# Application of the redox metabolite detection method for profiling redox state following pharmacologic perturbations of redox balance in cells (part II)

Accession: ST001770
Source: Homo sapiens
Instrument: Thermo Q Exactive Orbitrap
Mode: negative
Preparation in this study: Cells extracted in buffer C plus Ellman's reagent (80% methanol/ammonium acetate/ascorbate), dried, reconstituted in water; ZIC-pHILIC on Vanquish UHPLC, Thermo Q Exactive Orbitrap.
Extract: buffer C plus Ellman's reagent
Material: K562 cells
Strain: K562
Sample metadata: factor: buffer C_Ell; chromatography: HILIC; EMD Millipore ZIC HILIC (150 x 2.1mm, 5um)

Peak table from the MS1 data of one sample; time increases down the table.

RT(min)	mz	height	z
15.63	166.054	4.1e5	-
15.63	115.077	2.8e5	-
15.63	74.994	6.6e4	-
15.66	158.944	1.4e5	-
15.74	94.981	8.2e5	-
15.74	128.035	7.8e5	-
15.74	143.108	4.5e5	-
15.74	90.971	3.3e5	-
15.74	115.076	2.6e5	-
15.74	112.988	6.3e4	-
15.77	121.030	5.7e5	-
15.85	444.948	2.5e5	1
15.85	245.954	1.3e5	-
15.99	214.000	6.2e4	-
16.10	128.035	7.5e5	-
16.14	115.076	2.6e5	-
16.21	96.970	4.9e5	-
16.21	222.915	2.1e5	-
16.25	156.943	2.9e5	-
16.25	111.009	1.2e5	-
16.28	94.981	7.9e5	-
16.28	143.108	4.6e5	-
16.28	78.959	1.3e5	-
16.39	121.030	5.7e5	-
16.43	111.009	1.2e5	-
16.50	143.108	4.9e5	-
16.54	91.022	7.8e5	-
16.54	128.035	7.0e5	-
16.54	121.030	5.1e5	-
16.54	89.024	2.8e5	-
16.54	115.076	2.8e5	-
16.65	78.959	1.1e5	-
16.68	156.949	6.4e4	-
16.76	94.993	3.8e5	-
16.90	94.981	7.9e5	-
16.90	91.022	7.3e5	1
16.90	94.993	3.7e5	-
16.94	128.035	6.9e5	-
17.01	121.030	5.5e5	-
17.01	94.993	3.8e5	-
